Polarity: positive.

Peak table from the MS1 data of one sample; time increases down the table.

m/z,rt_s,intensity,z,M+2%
141.991,716,1.7e1,-,-
284.910,716,1.0e1,-,-
184.988,717,2.5e1,-,-
410.353,717,2.2e1,-,-
140.997,717,1.9e1,-,-
748.560,717,1.0e1,-,-
704.533,717,1.0e1,-,-
186.962,718,3.0e1,-,-
424.362,718,1.7e1,-,-
101.072,718,1.3e1,-,-
471.251,718,3.1e1,-,-
117.966,718,1.1e1,-,-
660.503,719,1.1e1,-,-
616.463,719,1.3e1,-,-
508.276,719,1.2e1,-,-
182.976,720,2.7e1,-,-
445.327,720,2.1e1,-,-
117.962,720,1.3e1,-,-
381.336,721,1.4e1,-,-
184.991,721,3.5e1,-,-
454.295,721,3.0e1,-,-
241.891,721,2.0e1,-,-
433.243,722,1.7e1,-,-
158.007,722,1.7e1,-,-
223.997,722,1.5e1,-,-
597.315,722,1.4e1,-,-
401.296,723,4.7e1,-,-
572.454,723,2.6e1,-,-
145.965,723,1.6e1,-,-
350.311,723,9.1e0,-,-
100.014,723,1.2e1,-,-
243.899,723,9.6e0,-,-
511.401,723,9.1e0,-,-
113.969,724,3.5e1,-,-
130.970,724,2.1e1,-,-
423.336,724,1.9e1,-,-
223.994,724,1.5e1,-,-
130.011,724,1.2e1,-,-
533.373,724,1.3e1,-,-
112.966,724,1.1e1,-,-
498.398,725,1.9e1,-,-
156.995,725,1.2e1,-,-
313.243,726,2.5e1,-,-
145.955,726,1.8e1,-,-
529.423,726,1.1e1,-,-
184.988,726,3.1e1,-,-
163.991,726,1.2e1,-,-
484.391,727,4.8e1,-,-
322.304,727,1.7e1,-,-
379.313,727,4.8e1,-,-
291.262,727,2.9e1,-,-
445.318,728,4.3e1,-,-
410.353,728,3.6e1,-,-
424.369,728,3.2e1,1,-
349.297,728,1.8e1,-,-
336.304,728,4.1e1,-,-
396.340,728,2.7e1,-,-
468.399,728,2.6e1,-,-
393.322,728,1.1e1,-,-
572.470,729,9.1e0,-,-
597.304,731,2.2e1,-,-
327.262,731,1.1e1,-,-
114.019,731,9.1e0,-,-
140.999,732,2.6e1,-,-
241.889,732,2.0e1,-,-
145.958,733,1.7e1,-,-
137.970,733,1.4e1,-,-
117.964,733,1.2e1,-,-
101.072,733,1.1e1,-,-
156.997,734,1.3e1,-,-
410.356,735,1.2e1,-,-
184.989,735,3.3e1,-,-
371.284,735,1.9e1,-,-
597.319,737,3.0e1,-,-
100.015,737,1.1e1,-,-
157.000,737,1.0e1,-,-
154.987,738,1.7e1,-,-
653.245,738,9.1e0,-,-
335.272,738,2.3e1,-,-
313.910,738,1.0e1,-,-
182.974,739,3.3e1,-,-
165.991,739,1.7e1,-,-
100.512,740,4.1e1,-,-
141.986,740,2.9e1,-,-
433.249,740,2.4e1,-,-
186.977,741,3.1e1,-,-
380.354,741,1.3e1,-,-
140.960,741,1.4e1,-,-
223.991,741,1.2e1,-,-
113.016,742,2.3e1,-,-
139.027,742,9.3e0,-,-
115.970,742,3.0e1,-,-
243.886,743,1.4e1,-,-
100.014,743,1.4e1,-,-
165.998,743,1.3e1,-,-
111.982,743,9.1e0,-,-
158.964,744,4.6e1,-,-
137.969,744,1.4e1,-,-
115.967,745,3.6e1,-,-
572.471,745,1.2e1,-,-
110.021,746,4.1e1,-,-
480.310,746,1.0e1,-,-
138.978,746,1.4e1,-,-
141.002,747,2.2e1,-,-
512.418,747,1.3e1,-,-
156.995,747,1.2e1,-,-
158.968,747,4.8e1,-,-
130.972,747,1.3e1,-,-
125.967,747,1.1e1,-,-
101.074,748,1.3e1,-,-
313.904,748,1.2e1,-,-
241.887,749,2.0e1,-,-
140.999,751,2.4e1,-,-
141.992,751,2.2e1,-,-
154.980,751,1.6e1,-,-
140.962,751,1.3e1,-,-
182.994,751,9.3e0,-,-
480.319,752,1.8e1,-,-
101.011,752,1.1e1,-,-
113.968,753,3.1e1,-,-
112.971,753,1.0e1,-,-
523.364,753,5.0e1,-,-
184.993,753,4.7e1,-,-
512.432,754,1.5e1,-,-
113.967,755,3.4e1,-,-
130.967,755,1.3e1,-,-
140.959,755,1.1e1,-,-
145.957,756,1.3e1,-,-
157.001,756,1.2e1,-,-
571.478,757,9.9e0,-,-
158.007,757,1.9e1,-,-
112.959,758,9.8e0,-,-
149.025,758,3.0e1,-,-
137.967,759,1.3e1,-,-
140.958,759,1.2e1,-,-
335.266,760,1.1e1,-,-
130.969,761,1.2e1,-,-
156.993,761,1.2e1,-,-
114.019,762,1.4e1,-,-
141.001,763,2.8e1,-,-
143.965,764,4.2e1,-,-
512.429,764,1.3e1,-,-
241.891,765,2.3e1,-,-
186.966,765,2.0e1,-,-
117.960,765,1.1e1,-,-
223.996,766,2.0e1,-,-
182.972,766,3.2e1,-,-
101.510,766,1.0e1,-,-
111.983,767,9.9e0,-,-
158.968,767,4.5e1,-,-
145.963,767,1.4e1,-,-
144.989,767,1.4e1,-,-
385.297,767,1.2e1,-,-
143.966,768,3.9e1,-,-
128.957,768,1.8e1,-,-
363.315,768,9.1e0,-,-
184.994,769,4.1e1,-,-
337.283,769,3.1e1,-,-
429.323,769,2.3e1,-,-
101.078,769,1.0e1,-,-
154.971,770,1.5e1,-,-
117.964,770,1.1e1,-,-
407.359,770,1.0e1,-,-
115.968,771,2.8e1,-,-
112.519,771,2.6e1,-,-
284.922,771,1.2e1,-,-
245.885,771,1.1e1,-,-
195.998,771,1.1e1,-,-
363.325,771,2.1e1,-,-
429.324,772,1.8e1,-,-
313.917,772,1.3e1,-,-
179.001,773,1.3e1,-,-
571.482,774,1.5e1,-,-
101.075,774,1.5e1,-,-
142.995,774,1.3e1,-,-
186.983,774,3.8e1,-,-
113.969,774,3.5e1,-,-
145.960,774,2.7e1,-,-
165.993,774,2.0e1,-,-
117.964,774,1.5e1,-,-
385.301,775,2.0e1,-,-
128.954,775,1.7e1,-,-
125.973,775,1.3e1,-,-
385.294,775,1.7e1,-,-
245.884,776,1.2e1,-,-
156.994,776,1.2e1,-,-
100.013,777,1.7e1,-,-
144.986,777,1.5e1,-,-
340.369,777,1.2e1,-,-
363.316,777,2.0e1,-,-
338.278,777,1.4e1,-,-
468.397,777,9.1e0,-,-
509.293,778,1.3e1,-,-
101.510,778,1.1e1,-,-
341.271,778,1.1e1,-,-
158.968,779,3.2e1,-,-
141.965,779,2.6e1,-,-
158.008,780,1.2e1,-,-
165.991,780,2.1e1,-,-
128.958,780,1.1e1,-,-
